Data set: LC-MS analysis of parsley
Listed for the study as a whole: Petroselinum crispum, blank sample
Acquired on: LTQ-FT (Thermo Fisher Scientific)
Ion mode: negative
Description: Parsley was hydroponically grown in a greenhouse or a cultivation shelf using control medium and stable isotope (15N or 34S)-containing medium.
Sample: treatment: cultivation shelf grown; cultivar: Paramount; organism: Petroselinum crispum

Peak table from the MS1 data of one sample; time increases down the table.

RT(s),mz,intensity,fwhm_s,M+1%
2331,427.182,4.6e4,16,17
2331,521.224,1.7e4,16,30
2331,381.177,1.3e4,16,-
2333,487.146,5.7e4,26,24
2333,391.107,2.7e4,24,16
2333,567.229,2.5e4,14,24
2336,461.203,1.6e4,21,30
2336,499.146,1.3e4,26,31
2338,651.156,5.6e4,16,29
2338,535.167,2.7e4,16,21
2338,489.161,2.5e4,14,18
2338,537.198,1.5e4,19,28
2338,521.188,1.3e4,21,-
2340,509.224,7.0e4,16,23
2340,305.070,2.2e4,47,11
2343,811.193,6.1e4,19,33
2345,517.156,6.6e4,19,23
2345,727.256,1.8e4,21,32
2345,579.193,1.6e4,19,33
2345,679.151,1.3e4,21,36
2348,633.251,5.4e4,17,30
2348,583.203,3.0e4,19,29
2348,593.151,1.3e4,16,31
2348,554.196,1.3e4,19,-
2350,463.255,1.5e4,14,27
2350,498.162,1.5e4,24,26
2357,597.182,1.7e4,24,-
2357,771.199,1.5e4,21,46
2357,511.240,1.3e4,14,-
2359,721.234,2.4e4,21,40
2359,379.197,2.1e4,17,14
2362,505.193,5.8e4,35,23
2364,593.209,2.7e4,43,28
2364,1391.450,1.4e4,19,71
2364,995.287,1.3e4,18,54
2364,560.144,1.2e4,28,-
2369,787.267,4.1e4,20,43
2369,751.230,3.2e4,20,37
2369,501.162,2.4e4,18,21
2369,1159.448,1.6e4,13,44
2371,1203.417,5.8e4,13,62
2371,665.136,3.2e4,20,43
2373,513.125,6.4e4,22,29
2373,467.120,3.9e4,20,24
2373,533.188,1.6e4,13,-
2373,598.244,1.4e4,18,-
2375,579.193,1.9e4,15,28
2375,329.070,1.3e4,27,-
2377,807.255,3.7e4,15,52
2377,975.316,3.6e4,15,50
2377,779.277,2.7e4,61,41
2377,463.219,2.4e4,22,22
2377,299.060,1.7e4,31,-
2377,447.151,1.6e4,26,-
2377,837.266,1.5e4,17,45
2380,582.168,1.6e4,15,-
2380,427.182,1.4e4,15,-
2380,881.220,1.4e4,15,49
2382,635.166,7.2e4,22,30
2382,1027.369,3.3e4,13,46
2382,1011.373,2.1e4,17,45
2382,648.215,2.1e4,17,27
2382,1073.374,1.3e4,13,-
2384,570.183,7.1e4,22,27
2384,543.164,3.2e4,20,24
2384,1089.348,3.1e4,13,64
2384,641.209,2.4e4,22,37
2384,1101.333,2.3e4,13,51
2384,525.219,2.2e4,28,20
2384,601.142,1.6e4,15,29
2384,715.173,1.4e4,18,34
2384,1163.314,1.4e4,13,49
2384,905.260,1.3e4,11,45
2386,893.273,6.4e4,15,45
2386,644.147,3.7e4,22,27
2386,710.194,2.8e4,18,31
2386,879.294,2.7e4,15,43
2386,375.145,2.1e4,20,25
2386,979.348,1.3e4,15,-
2386,617.128,1.2e4,22,36
2388,859.325,3.0e4,17,38
2388,967.239,2.0e4,15,50
2388,1005.421,1.3e4,17,42
2388,1017.422,1.2e4,20,-
2390,497.224,4.7e4,18,-
2390,351.130,3.0e4,20,-
2392,559.167,4.5e4,16,22
2392,499.146,2.7e4,33,28
2392,385.078,2.4e4,24,21
2392,649.235,1.4e4,24,37
2392,1029.362,1.4e4,25,48
2392,387.093,1.3e4,20,-
2395,591.193,3.4e4,22,25
2395,587.162,2.8e4,24,28
2397,341.088,3.6e4,24,-
2397,543.176,2.4e4,16,23
2397,811.193,1.3e4,20,39
2399,771.235,4.6e4,13,36
2399,683.240,3.9e4,16,36
2402,1025.352,1.9e4,13,43
2402,341.124,1.5e4,13,-
2402,632.220,1.4e4,13,-
2404,389.182,3.4e4,16,17
2406,487.092,5.5e4,27,22
2406,455.203,2.3e4,18,20
2406,533.188,2.1e4,18,27
2406,501.162,2.0e4,20,29
2408,597.183,3.2e4,23,32
2408,567.172,3.1e4,20,25
2408,523.203,3.0e4,21,25
2408,481.193,2.1e4,16,29
2408,883.324,1.7e4,11,28
2408,1043.341,1.5e4,13,57
2408,541.250,1.3e4,21,-
2408,650.209,1.2e4,16,-
2410,545.188,2.2e4,23,30
2413,801.209,2.9e4,14,40
2413,585.182,1.3e4,16,22
2415,697.235,4.6e4,21,36
2415,469.135,1.9e4,19,29
2415,703.209,1.2e4,14,-
2418,575.141,3.6e4,21,30
2418,553.156,3.5e4,19,26
2418,413.145,2.5e4,21,21
2418,415.161,2.4e4,21,24
2420,781.146,6.4e4,17,33
2420,599.162,5.1e4,17,27
2422,623.198,6.4e4,23,32
2422,533.151,2.6e4,19,27
2422,581.187,2.1e4,21,31
2425,267.087,6.2e4,9,-
2425,575.198,2.5e4,17,24
2425,521.061,1.7e4,19,22
2427,503.087,2.2e4,16,26
2427,627.250,2.1e4,19,25
2427,385.114,1.8e4,21,17
2427,543.172,1.8e4,23,24
2429,683.183,2.2e4,21,32
2432,598.244,1.8e4,16,35
2432,581.151,1.2e4,24,-
2434,777.224,2.5e4,28,47
2434,412.096,1.9e4,23,-
2436,573.219,2.3e4,19,41
2436,679.188,1.5e4,23,34
2436,593.187,1.5e4,46,33
2439,367.103,3.0e4,26,17
2439,491.050,2.6e4,16,17
2439,497.224,2.1e4,14,20
2439,495.208,1.4e4,37,20
2443,811.157,3.2e4,19,38
2443,535.182,2.7e4,23,-
2443,659.183,2.4e4,19,27
2443,567.229,1.9e4,19,37
2443,441.134,1.7e4,16,23
2443,417.177,1.7e4,23,26
2443,613.177,1.7e4,19,-
2446,589.177,6.1e4,30,-
2446,695.219,3.0e4,19,35
2446,646.162,2.7e4,19,37
2446,683.255,2.6e4,14,39
2446,471.208,2.1e4,16,21
2446,995.268,1.9e4,19,55
2446,419.192,1.8e4,21,27
2446,501.162,1.6e4,16,28
2446,781.220,1.6e4,28,-
2446,685.271,1.5e4,14,-
2446,546.129,1.4e4,16,23
2446,712.209,1.3e4,16,36
2448,877.240,6.3e4,16,45
2450,415.161,2.1e4,16,21
2450,785.251,1.8e4,21,53
2453,757.256,4.9e4,16,34
2455,590.181,1.6e4,28,-
2457,359.081,2.5e4,30,-
2457,463.219,1.7e4,16,23
2457,581.188,1.7e4,14,-
2457,571.203,1.6e4,18,36
2457,341.124,1.4e4,16,-
2460,623.198,6.3e4,25,31
2460,841.204,1.8e4,16,39
2460,615.229,1.5e4,14,28
2460,531.136,1.4e4,28,-
2462,477.198,1.4e4,18,-
2464,517.156,6.7e4,16,24
2464,761.266,1.5e4,23,34
2464,513.162,1.4e4,21,23
2464,521.188,1.4e4,25,-
2466,511.146,3.2e4,18,34
2466,973.378,3.2e4,11,47
2466,525.219,2.4e4,21,27
2466,883.252,2.0e4,14,36
2466,811.288,1.8e4,14,42
2466,697.235,1.8e4,16,44
2466,473.167,1.7e4,18,19
2466,391.161,1.7e4,21,-
2466,363.112,1.6e4,28,-
2466,647.182,1.4e4,27,32
2469,1045.342,3.3e4,11,41
2469,750.283,1.8e4,14,35
2469,639.251,1.5e4,16,26
